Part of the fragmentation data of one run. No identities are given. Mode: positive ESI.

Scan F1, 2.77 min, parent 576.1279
[210.043; 286 | 228.054; 229 | 236.023; 444 | 254.033; 1000 | 272.043; 294 | 327.101; 250 | 345.112; 216 | 397.070; 404 | 415.080; 871 | 416.084; 216]

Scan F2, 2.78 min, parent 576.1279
[192.033; 192 | 210.043; 318 | 228.053; 277 | 236.023; 447 | 254.033; 1000 | 272.044; 310 | 327.101; 228 | 345.111; 207 | 397.070; 336 | 415.080; 798]

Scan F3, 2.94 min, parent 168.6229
[82.052; 39 | 83.060; 145 | 84.959; 92 | 93.045; 181 | 95.060; 62 | 110.071; 1000 | 111.075; 55 | 121.064; 25 | 138.065; 27 | 155.094; 22]

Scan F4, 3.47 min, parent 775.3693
[86.095; 101 | 169.095; 100 | 186.121; 1000 | 214.116; 644 | 215.121; 125 | 243.132; 111 | 327.199; 215 | 420.206; 148 | 519.272; 92 | 775.375; 126]

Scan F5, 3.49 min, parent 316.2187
[86.096; 1000 | 120.079; 102 | 132.080; 68 | 144.080; 95 | 157.131; 646 | 159.090; 232 | 172.105; 258 | 188.068; 102 | 245.184; 72 | 314.203; 263]

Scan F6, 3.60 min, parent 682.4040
[185.089; 234 | 187.105; 347 | 284.157; 970 | 285.160; 147 | 369.245; 178 | 397.239; 1000 | 398.243; 241 | 468.311; 183 | 496.306; 739 | 497.307; 210]

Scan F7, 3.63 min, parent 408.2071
[84.043; 156 | 86.095; 890 | 102.053; 304 | 120.079; 1000 | 136.074; 213 | 166.084; 736 | 215.136; 748 | 231.109; 429 | 243.130; 195 | 277.114; 418]

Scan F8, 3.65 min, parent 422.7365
[86.095; 641 | 120.079; 652 | 147.110; 232 | 156.074; 686 | 156.099; 384 | 201.120; 1000 | 226.079; 207 | 235.116; 255 | 244.089; 458 | 253.126; 426]

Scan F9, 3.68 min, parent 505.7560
[120.079; 1000 | 121.082; 85 | 199.104; 106 | 215.136; 118 | 227.099; 87 | 258.140; 85 | 267.145; 165 | 276.151; 83 | 277.114; 84 | 373.202; 278]

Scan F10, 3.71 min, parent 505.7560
[86.094; 172 | 120.079; 1000 | 121.082; 117 | 159.090; 141 | 199.105; 110 | 215.135; 204 | 243.130; 104 | 267.145; 155 | 277.114; 110 | 373.203; 204]

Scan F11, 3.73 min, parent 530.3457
[86.095; 229 | 187.141; 1000 | 188.144; 102 | 199.177; 213 | 203.136; 124 | 215.136; 716 | 216.139; 103 | 227.172; 134 | 316.218; 54 | 328.218; 188]

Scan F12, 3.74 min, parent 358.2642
[86.095; 1000 | 87.097; 56 | 110.069; 81 | 120.079; 210 | 130.084; 52 | 131.048; 108 | 156.074; 66 | 199.144; 64 | 199.178; 439 | 245.184; 121]

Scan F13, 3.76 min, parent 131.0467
[77.037; 427 | 78.042; 25 | 95.047; 408 | 96.050; 27 | 102.045; 104 | 103.052; 1000 | 104.056; 94 | 105.043; 998 | 106.046; 76 | 131.047; 48]

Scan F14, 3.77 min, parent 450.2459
[86.095; 403 | 110.069; 367 | 120.079; 1000 | 131.047; 300 | 156.075; 979 | 215.135; 191 | 233.161; 458 | 236.055; 197 | 254.066; 275 | 280.045; 229]

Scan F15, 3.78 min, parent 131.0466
[77.037; 419 | 78.041; 24 | 95.048; 468 | 96.052; 48 | 102.045; 120 | 103.052; 982 | 104.055; 86 | 105.042; 1000 | 106.047; 42 | 131.046; 41]

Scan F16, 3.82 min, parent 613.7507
[86.095; 417 | 110.069; 495 | 120.078; 662 | 129.100; 420 | 136.073; 1000 | 156.074; 743 | 159.089; 317 | 217.080; 339 | 227.110; 417 | 234.119; 371]

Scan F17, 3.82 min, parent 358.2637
[86.095; 1000 | 87.099; 76 | 120.079; 146 | 132.099; 71 | 136.073; 30 | 199.178; 595 | 200.179; 71 | 223.102; 41 | 227.173; 52 | 245.182; 74]

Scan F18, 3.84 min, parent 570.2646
[120.075; 1000 | 121.078; 107 | 145.054; 81 | 147.106; 152 | 216.088; 127 | 221.117; 78 | 244.154; 795 | 245.157; 112 | 249.112; 90 | 446.182; 87]

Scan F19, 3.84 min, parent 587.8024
[86.093; 177 | 147.105; 130 | 187.135; 1000 | 188.139; 108 | 215.129; 161 | 229.083; 149 | 260.185; 93 | 344.105; 219 | 457.183; 106 | 504.298; 80]

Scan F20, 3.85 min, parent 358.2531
[84.039; 52 | 85.025; 54 | 86.093; 1000 | 120.074; 152 | 130.082; 60 | 131.083; 56 | 132.095; 84 | 136.072; 75 | 199.172; 366 | 223.095; 70]

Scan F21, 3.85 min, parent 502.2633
[86.093; 302 | 102.050; 241 | 146.111; 316 | 181.051; 166 | 199.062; 347 | 200.130; 178 | 216.088; 331 | 226.072; 663 | 244.081; 1000 | 294.131; 250]

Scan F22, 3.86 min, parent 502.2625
[84.041; 194 | 86.092; 507 | 102.050; 253 | 120.075; 251 | 146.110; 238 | 199.061; 339 | 216.088; 392 | 226.072; 589 | 244.082; 1000 | 294.130; 264]

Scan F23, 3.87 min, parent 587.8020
[86.093; 464 | 120.074; 146 | 129.095; 160 | 136.069; 268 | 147.105; 183 | 187.135; 1000 | 201.114; 149 | 215.129; 281 | 344.105; 209 | 457.180; 145]

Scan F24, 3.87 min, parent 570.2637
[86.092; 498 | 120.075; 1000 | 136.069; 232 | 187.077; 217 | 215.129; 372 | 229.108; 164 | 243.122; 184 | 244.154; 533 | 246.112; 502 | 274.106; 411]

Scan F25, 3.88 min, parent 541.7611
[86.092; 1000 | 110.066; 802 | 159.084; 502 | 172.064; 194 | 183.105; 263 | 187.135; 180 | 211.100; 185 | 239.103; 288 | 301.100; 270 | 324.130; 254]

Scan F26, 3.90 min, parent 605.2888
[86.095; 135 | 156.073; 525 | 171.073; 446 | 219.075; 568 | 235.114; 293 | 244.089; 155 | 247.069; 182 | 253.125; 1000 | 254.127; 116 | 366.206; 147]

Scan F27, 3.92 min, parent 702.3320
[86.095; 81 | 120.079; 195 | 136.073; 229 | 192.099; 83 | 237.119; 1000 | 238.120; 116 | 244.161; 448 | 245.164; 81 | 265.113; 167 | 380.137; 76]

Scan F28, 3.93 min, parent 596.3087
[86.095; 205 | 156.073; 369 | 169.129; 124 | 201.119; 1000 | 217.132; 169 | 229.113; 161 | 235.113; 214 | 244.089; 163 | 253.124; 810 | 302.148; 192]

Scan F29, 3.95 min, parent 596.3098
[86.095; 222 | 110.069; 139 | 156.074; 455 | 201.119; 1000 | 229.113; 185 | 235.113; 272 | 244.088; 175 | 253.124; 869 | 302.146; 130 | 366.207; 135]

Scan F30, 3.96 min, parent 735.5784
[86.095; 184 | 110.069; 139 | 130.062; 197 | 132.078; 71 | 159.088; 749 | 160.092; 88 | 173.125; 1000 | 174.128; 95 | 186.084; 89 | 201.119; 148]

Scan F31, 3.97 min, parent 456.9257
[86.094; 407 | 110.069; 409 | 120.078; 1000 | 147.110; 114 | 209.135; 198 | 215.135; 128 | 233.159; 312 | 237.129; 106 | 251.144; 106 | 258.103; 139]

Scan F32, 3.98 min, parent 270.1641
[91.052; 387 | 93.067; 1000 | 97.063; 378 | 107.083; 746 | 133.098; 821 | 135.114; 887 | 149.130; 560 | 151.110; 445 | 153.123; 617 | 177.124; 487]

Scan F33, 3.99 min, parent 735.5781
[86.095; 253 | 110.069; 141 | 120.079; 138 | 130.061; 178 | 132.077; 91 | 136.073; 134 | 159.088; 704 | 173.125; 1000 | 201.120; 207 | 253.125; 232]

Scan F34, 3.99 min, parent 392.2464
[86.094; 633 | 120.078; 1000 | 121.080; 133 | 130.062; 87 | 166.083; 64 | 199.176; 152 | 233.160; 164 | 279.164; 211 | 355.071; 59 | 377.270; 83]

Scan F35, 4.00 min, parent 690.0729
[86.095; 377 | 102.052; 484 | 120.078; 1000 | 136.072; 401 | 173.052; 611 | 175.115; 493 | 221.123; 699 | 276.128; 577 | 302.092; 720 | 545.328; 427]

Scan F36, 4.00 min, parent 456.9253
[86.095; 751 | 102.052; 160 | 110.069; 404 | 120.078; 1000 | 147.110; 136 | 185.160; 184 | 209.135; 278 | 233.161; 316 | 237.129; 125 | 258.102; 124]

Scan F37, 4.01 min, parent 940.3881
[276.128; 529 | 302.091; 485 | 385.127; 520 | 391.192; 495 | 403.138; 690 | 532.192; 606 | 678.258; 959 | 791.339; 1000 | 792.343; 425 | 940.388; 889]

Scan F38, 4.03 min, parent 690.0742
[86.095; 646 | 102.052; 549 | 120.078; 1000 | 159.109; 811 | 173.052; 432 | 221.124; 588 | 253.124; 807 | 276.128; 497 | 302.092; 646 | 302.129; 600]

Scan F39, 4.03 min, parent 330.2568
[109.099; 59 | 110.069; 46 | 120.078; 47 | 126.126; 61 | 140.104; 452 | 144.135; 1000 | 145.139; 48 | 158.115; 517 | 225.087; 49 | 267.097; 104]

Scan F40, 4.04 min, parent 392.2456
[86.094; 321 | 87.097; 41 | 120.078; 1000 | 121.081; 52 | 130.062; 57 | 132.098; 34 | 133.097; 40 | 135.114; 44 | 233.159; 309 | 253.153; 39]

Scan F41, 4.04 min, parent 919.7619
[86.095; 521 | 120.078; 554 | 175.118; 428 | 215.137; 381 | 302.094; 647 | 385.126; 454 | 403.139; 469 | 751.373; 341 | 917.960; 639 | 919.764; 1000]

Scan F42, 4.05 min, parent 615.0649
[86.094; 644 | 120.078; 654 | 126.052; 351 | 130.062; 1000 | 136.073; 340 | 147.110; 252 | 159.089; 932 | 217.133; 249 | 345.097; 342 | 520.327; 329]

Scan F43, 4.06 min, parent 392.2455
[86.094; 240 | 87.097; 22 | 103.052; 30 | 120.078; 1000 | 121.082; 92 | 132.099; 28 | 199.175; 23 | 233.160; 198 | 234.162; 29 | 279.165; 71]

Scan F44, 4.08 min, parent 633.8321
[86.094; 1000 | 110.069; 263 | 159.088; 176 | 183.109; 183 | 199.176; 169 | 203.134; 576 | 228.129; 221 | 239.108; 156 | 324.140; 142 | 419.687; 133]

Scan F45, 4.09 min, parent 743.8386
[173.051; 364 | 232.135; 349 | 302.092; 769 | 385.126; 509 | 395.195; 476 | 403.137; 485 | 565.297; 1000 | 566.300; 303 | 696.335; 998 | 697.337; 352]

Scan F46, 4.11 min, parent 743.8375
[102.052; 379 | 173.052; 481 | 221.123; 388 | 302.091; 863 | 385.126; 550 | 395.196; 468 | 403.137; 460 | 565.296; 1000 | 696.333; 923 | 697.337; 399]

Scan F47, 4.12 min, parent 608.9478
[110.068; 290 | 120.078; 411 | 136.072; 1000 | 171.072; 385 | 189.082; 467 | 217.078; 373 | 230.071; 311 | 251.096; 459 | 279.092; 233 | 340.135; 256]

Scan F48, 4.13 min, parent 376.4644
[91.052; 89 | 119.045; 154 | 120.078; 154 | 136.072; 1000 | 137.075; 123 | 146.057; 95 | 251.096; 146 | 273.048; 189 | 300.060; 120 | 317.116; 103]

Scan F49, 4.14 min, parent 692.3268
[86.095; 190 | 110.068; 158 | 130.062; 774 | 147.109; 185 | 159.088; 1000 | 187.140; 178 | 235.113; 351 | 331.144; 217 | 345.097; 307 | 458.177; 255]

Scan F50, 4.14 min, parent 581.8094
[86.094; 574 | 110.069; 194 | 120.077; 386 | 136.072; 382 | 159.088; 445 | 175.115; 456 | 185.161; 1000 | 213.156; 329 | 229.150; 169 | 234.118; 251]

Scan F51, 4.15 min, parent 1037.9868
[86.094; 118 | 147.109; 116 | 235.114; 461 | 260.191; 144 | 331.145; 77 | 373.273; 89 | 1028.484; 219 | 1028.986; 269 | 1029.486; 180 | 1037.989; 1000]

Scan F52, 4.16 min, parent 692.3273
[86.095; 286 | 110.068; 172 | 130.062; 697 | 147.109; 175 | 159.088; 1000 | 234.129; 170 | 235.113; 333 | 331.143; 216 | 345.096; 288 | 458.178; 247]

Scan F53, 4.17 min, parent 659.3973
[120.078; 111 | 159.088; 76 | 187.103; 387 | 233.159; 310 | 261.154; 1000 | 262.156; 197 | 277.112; 94 | 360.220; 593 | 361.223; 117 | 473.301; 85]

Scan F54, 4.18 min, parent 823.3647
[86.094; 791 | 120.078; 671 | 136.072; 500 | 143.115; 523 | 171.109; 470 | 182.077; 959 | 295.159; 564 | 302.147; 606 | 525.219; 1000 | 581.761; 614]

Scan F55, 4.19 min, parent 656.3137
[120.078; 601 | 187.139; 575 | 215.134; 378 | 249.117; 584 | 261.153; 241 | 277.111; 1000 | 278.115; 141 | 279.165; 159 | 360.146; 492 | 378.157; 591]

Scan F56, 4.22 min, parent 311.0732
[92.047; 202 | 108.041; 302 | 154.058; 105 | 155.065; 79 | 156.008; 460 | 156.073; 1000 | 173.054; 88 | 218.018; 89 | 245.097; 142 | 311.073; 217]

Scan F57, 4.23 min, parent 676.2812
[120.077; 1000 | 207.107; 655 | 235.101; 269 | 249.117; 471 | 277.111; 687 | 278.115; 140 | 313.146; 217 | 328.215; 142 | 346.131; 343 | 364.142; 407]

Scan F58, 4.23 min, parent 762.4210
[120.078; 198 | 233.159; 545 | 242.144; 271 | 243.128; 437 | 260.154; 321 | 261.153; 1000 | 371.184; 332 | 374.235; 288 | 503.275; 221 | 762.420; 248]

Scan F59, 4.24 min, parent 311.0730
[92.047; 241 | 108.041; 394 | 154.057; 109 | 155.065; 88 | 156.007; 387 | 156.073; 1000 | 173.054; 93 | 218.019; 65 | 245.097; 110 | 311.075; 141]

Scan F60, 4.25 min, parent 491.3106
[86.094; 725 | 120.078; 513 | 185.160; 1000 | 186.166; 146 | 213.155; 556 | 219.142; 153 | 233.159; 450 | 261.153; 254 | 279.164; 298 | 313.063; 256]

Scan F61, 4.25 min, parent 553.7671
[86.095; 149 | 110.068; 273 | 120.078; 218 | 159.088; 453 | 187.139; 1000 | 188.143; 125 | 213.154; 121 | 215.134; 225 | 267.104; 115 | 374.173; 149]

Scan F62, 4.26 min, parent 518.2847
[86.095; 242 | 115.048; 219 | 130.061; 143 | 132.077; 376 | 159.088; 272 | 187.082; 385 | 245.182; 196 | 246.118; 1000 | 247.119; 160 | 274.112; 814]

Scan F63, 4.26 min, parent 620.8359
[86.095; 426 | 110.068; 385 | 120.078; 935 | 233.159; 1000 | 237.128; 239 | 261.153; 570 | 371.184; 281 | 477.978; 276 | 539.992; 738 | 558.004; 232]

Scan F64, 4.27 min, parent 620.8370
[86.094; 393 | 110.068; 272 | 120.078; 764 | 233.159; 778 | 261.152; 265 | 371.184; 174 | 393.960; 155 | 477.977; 408 | 539.993; 1000 | 558.005; 430]

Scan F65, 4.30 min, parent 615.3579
[86.095; 1000 | 120.078; 423 | 126.052; 828 | 132.099; 263 | 136.074; 212 | 159.088; 218 | 185.160; 582 | 204.082; 485 | 213.155; 868 | 326.238; 282]

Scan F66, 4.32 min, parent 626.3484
[86.095; 143 | 120.078; 150 | 136.073; 90 | 159.089; 170 | 185.162; 124 | 466.225; 237 | 467.229; 185 | 540.997; 95 | 623.018; 1000 | 624.024; 254]

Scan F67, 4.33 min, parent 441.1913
[117.030; 36 | 145.025; 308 | 146.028; 40 | 149.056; 38 | 177.050; 1000 | 178.053; 113 | 248.123; 19 | 265.149; 86 | 266.152; 18]

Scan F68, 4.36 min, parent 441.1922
[86.095; 18 | 117.030; 35 | 145.025; 352 | 146.029; 31 | 149.057; 27 | 159.087; 17 | 177.050; 1000 | 178.054; 106 | 179.060; 15 | 265.147; 85]

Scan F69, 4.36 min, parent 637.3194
[120.078; 762 | 195.071; 231 | 212.098; 427 | 217.128; 217 | 233.159; 269 | 245.122; 295 | 300.128; 300 | 342.137; 548 | 359.163; 1000 | 472.243; 233]

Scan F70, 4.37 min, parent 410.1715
[189.121; 90 | 190.084; 96 | 201.119; 102 | 217.118; 129 | 218.112; 622 | 219.116; 79 | 234.143; 1000 | 235.145; 109 | 408.267; 120 | 410.170; 89]

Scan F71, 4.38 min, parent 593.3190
[229.150; 23 | 343.158; 694 | 344.165; 1000 | 345.168; 223 | 346.171; 26 | 468.238; 221 | 469.245; 194 | 470.250; 50 | 591.303; 51 | 593.320; 399]

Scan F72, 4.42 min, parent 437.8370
[88.037; 170 | 102.052; 117 | 110.021; 141 | 119.046; 172 | 120.077; 176 | 136.073; 1000 | 165.051; 215 | 182.077; 145 | 379.165; 237 | 402.167; 190]

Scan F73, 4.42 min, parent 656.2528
[136.073; 216 | 460.670; 154 | 517.209; 235 | 518.183; 167 | 551.723; 153 | 574.723; 427 | 575.225; 256 | 598.741; 255 | 599.241; 259 | 656.254; 1000]

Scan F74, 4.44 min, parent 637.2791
[86.095; 340 | 120.078; 205 | 136.072; 804 | 143.114; 329 | 165.051; 605 | 173.052; 203 | 182.077; 1000 | 276.129; 246 | 302.092; 351 | 385.127; 290]

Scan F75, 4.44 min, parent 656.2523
[86.095; 227 | 120.078; 182 | 136.073; 324 | 227.171; 151 | 517.209; 241 | 574.719; 263 | 575.225; 230 | 598.740; 234 | 599.244; 237 | 656.255; 1000]

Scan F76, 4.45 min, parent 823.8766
[120.078; 389 | 136.072; 1000 | 171.072; 357 | 189.083; 543 | 217.077; 733 | 251.096; 237 | 565.297; 752 | 696.335; 628 | 697.339; 248 | 809.417; 362]

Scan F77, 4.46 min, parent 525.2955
[86.094; 225 | 120.078; 947 | 121.081; 83 | 166.082; 153 | 185.161; 83 | 219.144; 1000 | 220.148; 179 | 247.139; 502 | 248.142; 73 | 279.164; 316]

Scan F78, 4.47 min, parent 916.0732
[86.094; 229 | 120.078; 293 | 136.072; 1000 | 150.055; 442 | 171.073; 309 | 189.083; 451 | 217.077; 767 | 263.137; 470 | 380.138; 164 | 916.076; 161]

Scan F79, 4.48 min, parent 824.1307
[86.095; 588 | 110.068; 410 | 120.078; 566 | 129.099; 379 | 136.072; 1000 | 159.089; 326 | 171.071; 313 | 217.077; 502 | 565.299; 482 | 809.417; 311]

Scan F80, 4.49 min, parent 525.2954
[72.079; 94 | 86.094; 269 | 120.078; 1000 | 121.081; 96 | 166.082; 142 | 219.145; 955 | 220.148; 175 | 247.139; 422 | 248.144; 97 | 279.165; 301]

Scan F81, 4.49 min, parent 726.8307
[110.068; 264 | 136.073; 1000 | 171.073; 289 | 189.083; 397 | 217.077; 654 | 251.097; 249 | 382.237; 391 | 453.272; 236 | 584.310; 322 | 697.391; 274]

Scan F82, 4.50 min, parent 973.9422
[86.095; 536 | 217.132; 465 | 245.127; 546 | 245.180; 811 | 376.218; 417 | 458.180; 423 | 729.293; 1000 | 729.797; 732 | 785.834; 613 | 786.337; 513]

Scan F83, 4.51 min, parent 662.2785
[86.095; 427 | 110.069; 1000 | 120.078; 191 | 129.100; 183 | 130.062; 178 | 136.073; 157 | 159.088; 409 | 212.099; 124 | 235.114; 329 | 662.280; 271]

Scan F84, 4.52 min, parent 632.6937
[86.095; 610 | 110.068; 202 | 120.078; 998 | 129.099; 156 | 147.109; 286 | 233.160; 1000 | 234.163; 170 | 260.191; 323 | 261.154; 409 | 371.185; 267]

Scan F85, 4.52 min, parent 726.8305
[110.068; 301 | 136.073; 1000 | 171.072; 262 | 189.083; 378 | 217.077; 581 | 251.097; 277 | 340.136; 220 | 382.237; 354 | 584.310; 262 | 697.391; 216]

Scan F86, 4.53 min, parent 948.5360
[86.095; 72 | 147.110; 87 | 233.159; 93 | 260.191; 154 | 261.154; 163 | 359.258; 55 | 371.184; 59 | 374.236; 51 | 631.331; 61 | 948.538; 1000]

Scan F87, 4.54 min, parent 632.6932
[86.095; 574 | 110.069; 228 | 120.078; 1000 | 147.110; 263 | 233.160; 978 | 234.164; 153 | 243.129; 136 | 260.192; 294 | 261.154; 405 | 371.185; 222]

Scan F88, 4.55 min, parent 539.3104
[86.095; 523 | 120.078; 699 | 166.084; 116 | 199.177; 94 | 233.160; 1000 | 234.163; 203 | 261.154; 445 | 262.156; 82 | 279.164; 394 | 280.164; 61]

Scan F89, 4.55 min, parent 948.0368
[86.095; 218 | 110.069; 142 | 120.079; 271 | 129.099; 193 | 147.110; 129 | 233.160; 168 | 260.192; 181 | 261.153; 215 | 775.392; 115 | 948.037; 1000]

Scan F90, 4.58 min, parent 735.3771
[86.094; 99 | 120.078; 107 | 201.119; 383 | 229.113; 397 | 279.165; 136 | 344.138; 1000 | 345.142; 153 | 429.224; 95 | 457.220; 168 | 458.220; 52]

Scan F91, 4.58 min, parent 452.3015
[86.095; 61 | 95.056; 75 | 110.068; 399 | 120.078; 70 | 137.040; 63 | 156.074; 351 | 406.302; 281 | 407.295; 96 | 450.283; 106 | 452.301; 1000]

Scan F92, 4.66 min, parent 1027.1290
[86.095; 472 | 110.069; 479 | 120.078; 1000 | 129.099; 256 | 136.072; 571 | 182.078; 242 | 217.079; 218 | 234.120; 357 | 237.118; 188 | 262.113; 218]

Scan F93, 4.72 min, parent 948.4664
[86.095; 514 | 110.069; 363 | 120.078; 772 | 136.072; 636 | 282.177; 375 | 316.144; 461 | 486.261; 1000 | 487.264; 373 | 744.377; 358 | 948.461; 457]

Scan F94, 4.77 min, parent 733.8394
[110.069; 315 | 136.073; 1000 | 171.073; 288 | 189.083; 390 | 217.078; 562 | 251.097; 233 | 340.137; 249 | 396.253; 283 | 598.326; 259 | 711.409; 212]

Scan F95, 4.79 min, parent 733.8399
[110.069; 375 | 136.073; 1000 | 171.073; 253 | 189.083; 401 | 217.078; 473 | 251.097; 259 | 340.137; 236 | 396.253; 286 | 453.218; 202 | 598.326; 202]

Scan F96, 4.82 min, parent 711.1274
[86.095; 1000 | 102.051; 156 | 110.068; 610 | 120.079; 186 | 129.099; 294 | 130.082; 145 | 147.110; 389 | 215.134; 543 | 243.129; 390 | 260.189; 377]

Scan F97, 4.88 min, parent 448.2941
[86.096; 34 | 120.078; 13 | 147.114; 12 | 213.158; 13 | 269.066; 13 | 386.261; 12 | 387.263; 12 | 446.283; 13 | 448.295; 1000]

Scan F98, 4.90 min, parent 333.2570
[81.068; 523 | 93.067; 305 | 95.083; 1000 | 107.083; 414 | 109.099; 730 | 121.098; 555 | 135.114; 542 | 161.129; 331 | 261.217; 515 | 279.226; 753]

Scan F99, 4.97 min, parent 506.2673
[159.112; 41 | 213.159; 42 | 245.149; 39 | 313.213; 40 | 337.245; 42 | 355.257; 1000 | 356.260; 296 | 373.267; 215 | 374.270; 56 | 413.258; 138]

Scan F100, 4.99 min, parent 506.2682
[199.145; 41 | 213.159; 39 | 245.149; 46 | 337.246; 39 | 355.257; 1000 | 356.260; 295 | 357.263; 39 | 373.266; 265 | 374.271; 71 | 413.258; 117]

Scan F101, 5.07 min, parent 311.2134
[91.053; 60 | 142.158; 117 | 180.002; 484 | 198.012; 91 | 255.059; 71 | 280.030; 59 | 293.198; 63 | 298.043; 97 | 309.165; 108 | 311.214; 1000]

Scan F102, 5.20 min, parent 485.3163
[111.079; 465 | 145.098; 315 | 147.113; 309 | 159.114; 427 | 161.129; 562 | 173.129; 1000 | 187.144; 348 | 201.159; 762 | 203.175; 310 | 219.133; 434]

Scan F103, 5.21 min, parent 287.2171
[95.083; 208 | 107.084; 184 | 121.099; 224 | 133.098; 229 | 145.098; 177 | 159.114; 192 | 206.111; 344 | 215.115; 643 | 224.121; 1000 | 233.125; 314]

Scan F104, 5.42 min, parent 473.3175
[119.084; 506 | 145.099; 610 | 149.094; 851 | 159.114; 564 | 173.131; 683 | 175.145; 511 | 185.130; 1000 | 187.144; 812 | 189.161; 514 | 199.145; 578]

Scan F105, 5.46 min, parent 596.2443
[126.020; 186 | 208.061; 147 | 227.139; 141 | 319.237; 146 | 335.231; 104 | 337.246; 431 | 338.251; 132 | 462.259; 1000 | 463.262; 325 | 478.251; 102]

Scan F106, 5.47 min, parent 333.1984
[81.069; 95 | 95.084; 86 | 109.098; 178 | 119.084; 88 | 121.099; 86 | 135.117; 115 | 147.114; 92 | 161.131; 98 | 257.142; 134 | 333.198; 1000]

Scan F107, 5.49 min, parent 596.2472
[126.020; 192 | 208.060; 107 | 227.140; 155 | 319.237; 125 | 337.248; 434 | 338.252; 130 | 462.260; 1000 | 463.263; 333 | 464.262; 87 | 480.269; 96]

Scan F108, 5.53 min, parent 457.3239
[121.098; 658 | 133.099; 878 | 145.098; 645 | 147.115; 943 | 159.114; 647 | 161.131; 682 | 173.130; 752 | 175.145; 846 | 187.145; 1000 | 189.160; 985]

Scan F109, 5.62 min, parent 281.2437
[133.099; 198 | 149.022; 217 | 152.008; 271 | 153.014; 260 | 213.049; 517 | 229.082; 833 | 242.053; 664 | 253.047; 547 | 269.041; 327 | 270.048; 1000]

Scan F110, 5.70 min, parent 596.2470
[126.020; 145 | 162.052; 140 | 208.059; 219 | 227.138; 126 | 319.237; 171 | 337.247; 523 | 338.252; 138 | 462.261; 1000 | 463.264; 321 | 480.272; 109]

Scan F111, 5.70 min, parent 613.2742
[208.061; 90 | 337.247; 248 | 338.251; 94 | 462.260; 1000 | 463.262; 316 | 464.261; 75 | 471.274; 99 | 480.271; 260 | 481.274; 87 | 498.279; 111]

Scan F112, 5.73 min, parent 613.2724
[162.052; 159 | 319.237; 69 | 337.248; 261 | 338.250; 85 | 462.261; 1000 | 463.264; 269 | 464.264; 90 | 480.270; 212 | 481.275; 67 | 498.278; 74]

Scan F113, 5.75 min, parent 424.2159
[84.078; 122 | 120.079; 933 | 130.063; 222 | 148.074; 489 | 186.124; 673 | 222.126; 227 | 231.146; 1000 | 277.148; 439 | 333.192; 328 | 379.195; 216]

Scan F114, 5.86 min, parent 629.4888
[95.084; 100 | 109.099; 108 | 123.114; 76 | 243.207; 79 | 261.217; 262 | 279.228; 1000 | 280.231; 206 | 297.238; 247 | 611.478; 164 | 612.482; 75]

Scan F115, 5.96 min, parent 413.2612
[336.867; 53 | 353.201; 58 | 378.341; 50 | 393.283; 48 | 395.357; 101 | 411.244; 265 | 413.263; 1000]

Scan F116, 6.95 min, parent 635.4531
[337.203; 763 | 338.206; 151 | 339.206; 22 | 341.198; 11 | 355.213; 1000 | 356.217; 212 | 357.218; 25 | 359.210; 15 | 536.234; 11 | 635.452; 41]

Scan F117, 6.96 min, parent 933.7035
[333.169; 29 | 337.204; 729 | 338.208; 159 | 351.182; 37 | 355.214; 1000 | 356.216; 202 | 632.426; 32 | 635.453; 826 | 636.457; 320 | 637.459; 77]

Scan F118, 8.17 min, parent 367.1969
[91.055; 42 | 97.968; 59 | 123.011; 37 | 155.040; 35 | 209.051; 75 | 215.060; 38 | 267.094; 38 | 317.201; 60 | 318.205; 44 | 367.197; 1000]

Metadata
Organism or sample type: Mus musculus
Acquired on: maXis
Preparation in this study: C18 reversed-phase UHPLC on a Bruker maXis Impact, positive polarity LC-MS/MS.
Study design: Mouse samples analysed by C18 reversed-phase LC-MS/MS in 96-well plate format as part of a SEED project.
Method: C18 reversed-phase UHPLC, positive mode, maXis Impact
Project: SEED - select analysis files
Accession: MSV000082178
